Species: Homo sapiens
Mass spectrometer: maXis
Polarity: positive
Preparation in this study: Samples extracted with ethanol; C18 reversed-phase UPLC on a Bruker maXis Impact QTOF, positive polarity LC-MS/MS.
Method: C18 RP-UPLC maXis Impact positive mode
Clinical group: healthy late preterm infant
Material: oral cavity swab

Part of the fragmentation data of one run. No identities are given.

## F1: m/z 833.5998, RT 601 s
117.0924, 1.000
175.1345, 0.707
447.2967, 0.707
505.3391, 0.668
563.3824, 0.589
389.2555, 0.559
679.4677, 0.526
621.4240, 0.492
157.1242, 0.445
233.1776, 0.390

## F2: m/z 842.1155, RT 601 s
563.3810, 1.000
505.3391, 0.999
621.4246, 0.984
117.0927, 0.937
447.2982, 0.916
679.4666, 0.832
175.1353, 0.792
737.5117, 0.774
389.2552, 0.699
186.1256, 0.627

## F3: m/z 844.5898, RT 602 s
844.5901, 1.000
621.4237, 0.059
505.3390, 0.054
563.3812, 0.053
447.2976, 0.049
679.4650, 0.044
389.2561, 0.044
117.0919, 0.043
186.1256, 0.040
737.5082, 0.038

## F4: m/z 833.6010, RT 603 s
117.0924, 1.000
175.1344, 0.951
447.2967, 0.795
505.3389, 0.715
389.2551, 0.660
621.4232, 0.613
563.3798, 0.597
679.4644, 0.565
233.1766, 0.538
157.1236, 0.489

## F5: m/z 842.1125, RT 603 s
621.4228, 1.000
117.0923, 0.942
447.2980, 0.924
563.3814, 0.919
175.1349, 0.916
505.3395, 0.907
679.4661, 0.868
737.5099, 0.686
186.1264, 0.628
389.2537, 0.585

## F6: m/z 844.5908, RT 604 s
844.5909, 1.000
505.3384, 0.058
447.2967, 0.057
563.3820, 0.057
621.4244, 0.052
117.0922, 0.050
679.4672, 0.050
389.2544, 0.043
737.5095, 0.042
186.1266, 0.039

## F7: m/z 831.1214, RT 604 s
117.0922, 1.000
175.1353, 0.854
447.2973, 0.800
505.3406, 0.772
621.4240, 0.728
389.2544, 0.705
563.3824, 0.701
679.4661, 0.625
233.1771, 0.596
829.5665, 0.587

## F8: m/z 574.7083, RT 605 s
571.3932, 1.000
571.7289, 0.505
249.0657, 0.471
174.0725, 0.408
563.3831, 0.388
247.0488, 0.350
203.0947, 0.286
505.3373, 0.280
365.1484, 0.269
307.1081, 0.263

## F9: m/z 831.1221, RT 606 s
829.5662, 1.000
117.0924, 0.830
175.1346, 0.704
447.2968, 0.640
505.3395, 0.606
563.3816, 0.597
389.2554, 0.592
621.4244, 0.579
737.5074, 0.463
679.4669, 0.446

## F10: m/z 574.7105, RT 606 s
571.3939, 1.000
571.7266, 0.589
249.0645, 0.483
174.0738, 0.475
307.1072, 0.407
365.1462, 0.353
247.0504, 0.334
563.3814, 0.333
209.0342, 0.327
203.0965, 0.309

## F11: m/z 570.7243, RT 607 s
570.7252, 1.000
568.7203, 0.408
569.0531, 0.330
174.0741, 0.156
249.0643, 0.133
203.0961, 0.123
232.1152, 0.107
563.3817, 0.095
505.3385, 0.091
209.0336, 0.085

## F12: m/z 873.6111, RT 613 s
873.6113, 1.000
505.3385, 0.079
117.0919, 0.074
447.2974, 0.074
563.3811, 0.068
621.4214, 0.063
389.2529, 0.057
679.4677, 0.056
186.1256, 0.053
737.5064, 0.051

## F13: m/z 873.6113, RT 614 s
873.6118, 1.000
621.4241, 0.074
505.3383, 0.066
563.3793, 0.065
117.0921, 0.060
175.1345, 0.056
679.4686, 0.054
447.2968, 0.054
186.1256, 0.049
737.5076, 0.043

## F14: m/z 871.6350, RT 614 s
621.4230, 1.000
679.4653, 0.971
175.1349, 0.958
505.3382, 0.907
117.0924, 0.901
447.2961, 0.884
563.3829, 0.834
737.5074, 0.806
389.2552, 0.769
795.5478, 0.611

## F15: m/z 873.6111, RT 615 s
873.6110, 1.000
563.3802, 0.071
621.4215, 0.065
505.3382, 0.065
447.2958, 0.063
117.0924, 0.057
679.4667, 0.055
737.5059, 0.051
389.2544, 0.046
186.1257, 0.044

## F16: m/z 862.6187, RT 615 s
117.0919, 1.000
175.1348, 0.850
447.2977, 0.685
621.4241, 0.580
505.3388, 0.572
679.4650, 0.568
563.3804, 0.561
233.1769, 0.556
157.1235, 0.555
389.2539, 0.547

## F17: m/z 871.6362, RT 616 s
621.4244, 1.000
117.0922, 0.943
447.2966, 0.917
505.3376, 0.889
563.3802, 0.886
175.1349, 0.815
679.4652, 0.811
389.2543, 0.656
737.5078, 0.652
795.5492, 0.601

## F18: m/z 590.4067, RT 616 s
590.4059, 1.000
588.0630, 0.203
588.4016, 0.191
588.7366, 0.112
174.0748, 0.092
249.0652, 0.083
447.2990, 0.072
389.2534, 0.070
232.1162, 0.066
563.3793, 0.062

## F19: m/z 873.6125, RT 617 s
873.6118, 1.000
621.4238, 0.069
679.4659, 0.065
563.3811, 0.064
505.3382, 0.062
447.2972, 0.059
737.5089, 0.056
117.0922, 0.052
389.2548, 0.050
186.1259, 0.043

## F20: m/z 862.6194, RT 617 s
117.0923, 1.000
175.1348, 0.990
859.0904, 0.712
447.2973, 0.711
505.3380, 0.672
621.4222, 0.635
563.3804, 0.628
389.2556, 0.608
679.4674, 0.597
233.1769, 0.519

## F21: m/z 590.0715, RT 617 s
590.0709, 1.000
588.3997, 0.233
588.0665, 0.209
203.0954, 0.111
174.0744, 0.109
232.1174, 0.085
249.0659, 0.076
447.2969, 0.073
505.3375, 0.066
563.3809, 0.061

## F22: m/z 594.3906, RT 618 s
174.0740, 1.000
591.0758, 0.837
249.0642, 0.809
203.0947, 0.594
563.3801, 0.520
232.1161, 0.490
209.0335, 0.449
505.3393, 0.413
447.2996, 0.393
247.0491, 0.387

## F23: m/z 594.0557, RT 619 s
590.7393, 1.000
591.0732, 0.677
590.4047, 0.435
174.0740, 0.323
203.0948, 0.275
209.0320, 0.253
563.3805, 0.253
249.0614, 0.239
591.4068, 0.230
505.3400, 0.214

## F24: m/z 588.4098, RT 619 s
232.1180, 1.000
174.0735, 0.958
447.2948, 0.859
505.3370, 0.765
203.0955, 0.738
155.0805, 0.703
261.1397, 0.586
249.0665, 0.583
563.3806, 0.580
117.0932, 0.547

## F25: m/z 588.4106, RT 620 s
174.0743, 1.000
203.0966, 0.794
232.1170, 0.617
447.2971, 0.575
505.3395, 0.538
261.1384, 0.411
249.0644, 0.360
389.2555, 0.350
563.3789, 0.350
233.1152, 0.349

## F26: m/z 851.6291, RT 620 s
117.0918, 1.000
175.1345, 0.886
108.0871, 0.760
157.1237, 0.587
115.0768, 0.557
87.0452, 0.521
233.1782, 0.504
99.0811, 0.330
137.1080, 0.310
166.1288, 0.225

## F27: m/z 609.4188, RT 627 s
609.4189, 1.000
607.4128, 0.197
607.7475, 0.152
232.1152, 0.101
174.0725, 0.093
249.0625, 0.086
447.2965, 0.079
389.2520, 0.076
505.3386, 0.075
203.0946, 0.072

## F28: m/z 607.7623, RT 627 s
232.1157, 1.000
174.0732, 0.902
203.0947, 0.861
389.2536, 0.773
261.1371, 0.763
447.2964, 0.712
563.3798, 0.648
505.3390, 0.512
117.0914, 0.505
204.0940, 0.477

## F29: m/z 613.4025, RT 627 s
610.0884, 1.000
610.4221, 0.463
609.7540, 0.337
174.0730, 0.303
232.1166, 0.182
203.0943, 0.180
249.0625, 0.166
610.7589, 0.162
209.0333, 0.142
481.2335, 0.138

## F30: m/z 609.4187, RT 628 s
609.4180, 1.000
607.4136, 0.313
607.7468, 0.252
174.0737, 0.094
203.0953, 0.086
232.1170, 0.085
563.3806, 0.085
505.3398, 0.077
447.2973, 0.074
389.2561, 0.064

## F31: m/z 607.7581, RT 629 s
203.0966, 1.000
174.0733, 0.994
232.1168, 0.915
447.2980, 0.851
563.3787, 0.818
505.3365, 0.783
117.0927, 0.650
155.0819, 0.576
233.1146, 0.538
389.2534, 0.530

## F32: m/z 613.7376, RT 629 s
610.4203, 1.000
174.0744, 0.952
610.0883, 0.726
563.3807, 0.605
203.0962, 0.565
247.0505, 0.510
249.0639, 0.506
610.7563, 0.493
307.1048, 0.487
209.0341, 0.462

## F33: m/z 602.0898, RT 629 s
447.2970, 1.000
389.2536, 0.910
505.3390, 0.842
467.3148, 0.785
409.2719, 0.668
438.2915, 0.596
117.0924, 0.574
175.1345, 0.539
252.1505, 0.522
563.3776, 0.477

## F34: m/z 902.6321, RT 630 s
902.6327, 1.000
621.4244, 0.096
563.3804, 0.084
679.4641, 0.083
117.0922, 0.079
175.1344, 0.076
505.3397, 0.074
737.5090, 0.074
447.2968, 0.064
186.1263, 0.058

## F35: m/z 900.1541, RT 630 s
117.0918, 1.000
175.1345, 0.888
563.3814, 0.761
621.4225, 0.714
679.4645, 0.700
505.3404, 0.698
447.2971, 0.661
795.5501, 0.627
737.5065, 0.609
233.1761, 0.548

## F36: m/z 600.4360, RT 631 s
447.2966, 1.000
505.3393, 0.661
389.2547, 0.659
117.0914, 0.549
409.2707, 0.538
563.3796, 0.530
380.2499, 0.490
438.2918, 0.463
175.1333, 0.448
467.3115, 0.334

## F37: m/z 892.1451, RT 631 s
117.0921, 1.000
175.1348, 0.916
233.1765, 0.601
447.2972, 0.589
563.3809, 0.567
389.2541, 0.546
157.1234, 0.533
679.4668, 0.502
505.3382, 0.500
621.4214, 0.488

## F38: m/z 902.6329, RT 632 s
902.6322, 1.000
621.4218, 0.079
679.4653, 0.078
563.3809, 0.075
117.0917, 0.069
505.3375, 0.069
175.1344, 0.066
737.5085, 0.065
447.2959, 0.064
795.5533, 0.057

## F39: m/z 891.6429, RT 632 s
117.0918, 1.000
175.1344, 0.993
888.1110, 0.616
233.1767, 0.599
621.4218, 0.580
563.3806, 0.537
389.2553, 0.526
447.2959, 0.511
679.4634, 0.506
157.1230, 0.499

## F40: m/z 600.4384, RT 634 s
447.2945, 1.000
389.2539, 0.847
117.0916, 0.687
505.3379, 0.665
409.2697, 0.643
467.3159, 0.620
380.2484, 0.608
409.7737, 0.543
438.2898, 0.505
563.3769, 0.423

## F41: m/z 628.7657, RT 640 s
628.7660, 1.000
626.7581, 0.144
627.0941, 0.105
621.4216, 0.097
447.2959, 0.094
563.3776, 0.093
505.3369, 0.086
174.0732, 0.083
232.1167, 0.070
203.0949, 0.069

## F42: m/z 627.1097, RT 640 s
624.0358, 1.000
447.2970, 0.539
563.3774, 0.425
117.0928, 0.370
505.3387, 0.370
232.1155, 0.368
389.2533, 0.355
203.0961, 0.350
409.2697, 0.309
380.2480, 0.295

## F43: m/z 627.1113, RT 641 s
624.0372, 1.000
447.2944, 0.521
505.3380, 0.513
389.2546, 0.488
203.0953, 0.469
174.0734, 0.464
232.1167, 0.461
621.4252, 0.435
117.0921, 0.374
563.3798, 0.362

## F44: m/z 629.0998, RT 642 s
629.1003, 1.000
505.3366, 0.094
626.7603, 0.094
627.0927, 0.093
174.0740, 0.093
621.4224, 0.087
447.2954, 0.086
563.3806, 0.083
117.0919, 0.072
389.2534, 0.069

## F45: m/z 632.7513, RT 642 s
629.4342, 1.000
629.7690, 0.603
629.0999, 0.526
174.0728, 0.257
630.1027, 0.216
203.0943, 0.196
232.1160, 0.185
249.0641, 0.179
621.4195, 0.138
505.3384, 0.137

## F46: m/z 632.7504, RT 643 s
629.4348, 1.000
629.7689, 0.523
629.1006, 0.512
174.0737, 0.257
249.0637, 0.206
232.1158, 0.180
630.1021, 0.178
621.4239, 0.168
203.0941, 0.161
365.1500, 0.136

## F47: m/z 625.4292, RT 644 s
622.0330, 1.000
623.0349, 0.229
540.0093, 0.116
477.9923, 0.048
558.0208, 0.040
447.2962, 0.038
389.2540, 0.035

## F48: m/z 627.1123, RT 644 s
447.2961, 1.000
621.4216, 0.810
505.3376, 0.791
389.2541, 0.758
232.1170, 0.721
624.0381, 0.716
203.0948, 0.691
563.3798, 0.662
174.0731, 0.641
409.2716, 0.590

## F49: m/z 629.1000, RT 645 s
629.1006, 1.000
627.0955, 0.125
626.7600, 0.108
203.0957, 0.093
447.2965, 0.088
621.4252, 0.086
174.0742, 0.085
505.3383, 0.077
389.2538, 0.075
563.3795, 0.070

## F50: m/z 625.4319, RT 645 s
622.0332, 1.000
623.0361, 0.233
540.0095, 0.115
477.9907, 0.051
558.0191, 0.046
505.3369, 0.038
447.2949, 0.034
389.2532, 0.031

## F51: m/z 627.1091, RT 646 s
624.0377, 1.000
447.2961, 0.915
203.0959, 0.860
232.1171, 0.810
174.0737, 0.793
621.4221, 0.781
505.3365, 0.777
389.2533, 0.744
563.3799, 0.630
117.0919, 0.606

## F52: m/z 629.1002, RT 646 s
629.1008, 1.000
627.0947, 0.256
626.7607, 0.203
627.4290, 0.139
174.0739, 0.111
621.4242, 0.096
232.1164, 0.087
389.2545, 0.087
563.3792, 0.084
447.2961, 0.083

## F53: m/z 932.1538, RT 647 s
932.1542, 1.000
679.4650, 0.084
563.3795, 0.081
447.2958, 0.078
621.4210, 0.077
505.3352, 0.075
737.5076, 0.072
929.1501, 0.069
157.1232, 0.067
186.1260, 0.062

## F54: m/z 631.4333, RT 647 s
629.1003, 1.000
628.7661, 0.836
629.4351, 0.633
629.7692, 0.245
174.0732, 0.071
249.0641, 0.066
203.0959, 0.066
563.3815, 0.061
232.1146, 0.058
621.4199, 0.057

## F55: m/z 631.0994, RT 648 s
629.1014, 1.000
628.7661, 0.906
629.4348, 0.540
174.0733, 0.077
621.4240, 0.066
249.0646, 0.062
232.1160, 0.058
505.3388, 0.055
563.3826, 0.055
203.0949, 0.054

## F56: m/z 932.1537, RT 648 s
932.1547, 1.000
621.4220, 0.098
679.4651, 0.088
563.3818, 0.077
737.5056, 0.071
186.1253, 0.071
117.0915, 0.070
447.2977, 0.066
99.0815, 0.065
505.3375, 0.060

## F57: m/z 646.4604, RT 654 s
447.2961, 1.000
505.3387, 0.838
337.1089, 0.646
389.2582, 0.559
467.3097, 0.548
621.4193, 0.526
563.3806, 0.525
409.2673, 0.510
117.0926, 0.491
232.1155, 0.468

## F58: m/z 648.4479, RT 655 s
648.4492, 1.000
337.1065, 0.152
646.1072, 0.113
646.4425, 0.106
563.3828, 0.099
447.2949, 0.097
389.2549, 0.082
646.7753, 0.072
505.3350, 0.068
621.4212, 0.067

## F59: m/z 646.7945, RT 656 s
447.2966, 1.000
389.2545, 0.846
621.4228, 0.799
505.3376, 0.745
117.0921, 0.737
563.3809, 0.682
409.2715, 0.583
438.2930, 0.554
337.1072, 0.546
203.0946, 0.430

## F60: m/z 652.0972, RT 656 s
648.7811, 1.000
648.4470, 0.789
649.1169, 0.543
337.1070, 0.380
649.4536, 0.222
174.0736, 0.149
203.0941, 0.140
232.1168, 0.107
621.4252, 0.091
249.0650, 0.085
